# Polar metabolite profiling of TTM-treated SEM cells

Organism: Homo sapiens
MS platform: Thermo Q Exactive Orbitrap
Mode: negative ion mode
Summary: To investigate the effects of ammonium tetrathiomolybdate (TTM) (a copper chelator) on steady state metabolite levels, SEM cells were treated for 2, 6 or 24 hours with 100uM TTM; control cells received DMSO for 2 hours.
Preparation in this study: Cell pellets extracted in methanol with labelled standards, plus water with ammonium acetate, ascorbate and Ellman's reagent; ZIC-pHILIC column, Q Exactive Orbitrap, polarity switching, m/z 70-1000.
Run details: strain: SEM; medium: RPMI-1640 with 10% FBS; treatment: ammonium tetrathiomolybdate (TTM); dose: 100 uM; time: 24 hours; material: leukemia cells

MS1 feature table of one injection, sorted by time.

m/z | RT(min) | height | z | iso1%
334.040 | 12.11 | 2.8e5 | - | -
109.029 | 12.11 | 2.0e5 | - | -
244.046 | 12.13 | 3.5e6 | 1 | 9
366.067 | 12.13 | 8.5e5 | - | -
247.045 | 12.13 | 7.4e5 | - | -
160.061 | 12.13 | 3.7e5 | - | -
210.004 | 12.13 | 2.6e5 | - | -
183.012 | 12.13 | 2.3e5 | - | -
226.035 | 12.15 | 3.1e5 | - | -
396.970 | 12.15 | 2.8e5 | - | -
348.916 | 12.15 | 2.1e5 | - | -
338.988 | 12.17 | 1.4e6 | - | -
265.056 | 12.21 | 3.2e5 | - | -
390.067 | 12.21 | 2.4e5 | - | -
143.035 | 12.23 | 2.8e5 | - | -
197.995 | 12.23 | 2.1e5 | - | -
235.045 | 12.25 | 2.6e6 | 1 | 11
111.008 | 12.25 | 2.0e6 | - | -
453.088 | 12.25 | 9.8e5 | 1 | 18
507.079 | 12.25 | 5.0e5 | - | -
310.988 | 12.25 | 5.0e5 | - | -
191.028 | 12.25 | 3.7e5 | - | -
372.970 | 12.25 | 3.5e5 | - | -
388.965 | 12.25 | 2.9e5 | - | -
191.012 | 12.27 | 2.7e5 | - | -
246.990 | 12.29 | 2.2e6 | - | -
157.014 | 12.31 | 1.1e6 | - | -
197.976 | 12.31 | 3.8e5 | - | -
183.102 | 12.31 | 2.1e5 | - | -
382.062 | 12.31 | 1.8e5 | - | -
197.009 | 12.33 | 2.2e6 | 1 | 11
278.015 | 12.33 | 1.3e6 | - | -
263.040 | 12.33 | 1.3e6 | 1 | 13
390.981 | 12.33 | 1.1e6 | 1 | 18
184.025 | 12.33 | 8.7e5 | - | -
277.019 | 12.33 | 8.3e5 | - | -
357.046 | 12.33 | 7.3e5 | - | -
198.040 | 12.33 | 5.6e5 | - | -
197.995 | 12.33 | 3.3e5 | - | -
251.029 | 12.33 | 2.4e5 | - | -
304.039 | 12.33 | 2.2e5 | - | -
430.062 | 12.33 | 2.0e5 | - | -
138.986 | 12.33 | 2.0e5 | - | -
140.035 | 12.33 | 2.0e5 | - | -
264.035 | 12.33 | 1.9e5 | - | -
154.014 | 12.35 | 1.9e6 | - | -
353.072 | 12.35 | 1.4e6 | 1 | 12
285.024 | 12.35 | 8.8e5 | - | -
302.051 | 12.35 | 8.6e5 | - | -
155.035 | 12.35 | 6.6e5 | - | -
294.993 | 12.35 | 6.1e5 | - | -
168.984 | 12.35 | 4.4e5 | - | -
435.078 | 12.35 | 3.6e5 | - | -
360.970 | 12.35 | 3.6e5 | - | -
389.985 | 12.35 | 3.1e5 | - | -
241.035 | 12.35 | 3.0e5 | - | -
286.056 | 12.35 | 2.5e5 | - | -
465.088 | 12.35 | 2.5e5 | - | -
184.961 | 12.35 | 2.5e5 | - | -
411.078 | 12.35 | 2.1e5 | - | -
439.073 | 12.35 | 2.0e5 | - | -
215.019 | 12.37 | 2.1e6 | - | -
375.056 | 12.37 | 1.4e6 | 1 | 18
152.989 | 12.37 | 6.3e5 | - | -
136.994 | 12.37 | 5.7e5 | - | -
297.025 | 12.37 | 5.2e5 | - | -
271.045 | 12.37 | 3.9e5 | - | -
296.025 | 12.37 | 3.6e5 | - | -
360.056 | 12.37 | 3.4e5 | - | -
183.029 | 12.37 | 3.0e5 | - | -
381.067 | 12.37 | 3.0e5 | - | -
493.082 | 12.37 | 2.2e5 | - | -
319.049 | 12.37 | 2.1e5 | - | -
169.087 | 12.37 | 2.0e5 | - | -
252.014 | 12.37 | 1.9e5 | - | -
313.003 | 12.39 | 2.8e6 | 1 | 7
421.062 | 12.39 | 1.1e6 | - | -
410.093 | 12.39 | 7.8e5 | - | -
289.056 | 12.39 | 6.0e5 | - | -
108.004 | 12.39 | 5.9e5 | - | -
193.035 | 12.39 | 4.9e5 | - | -
198.985 | 12.39 | 4.1e5 | - | -
110.991 | 12.39 | 3.5e5 | - | -
230.030 | 12.39 | 3.4e5 | - | -
277.056 | 12.39 | 3.4e5 | - | -
206.030 | 12.39 | 3.2e5 | - | -
151.993 | 12.39 | 3.1e5 | - | -
157.050 | 12.39 | 2.4e5 | - | -
397.062 | 12.39 | 2.4e5 | - | -
432.078 | 12.39 | 2.3e5 | - | -
201.113 | 12.39 | 2.1e5 | - | -
374.072 | 12.39 | 2.0e5 | - | -
505.082 | 12.39 | 2.0e5 | - | -
335.025 | 12.39 | 1.9e5 | - | -
237.025 | 12.41 | 1.7e6 | 1 | 9
259.045 | 12.41 | 5.6e5 | - | -
201.040 | 12.41 | 4.0e5 | - | -
314.051 | 12.41 | 3.0e5 | - | -
477.088 | 12.41 | 3.0e5 | - | -
262.952 | 12.41 | 2.5e5 | - | -
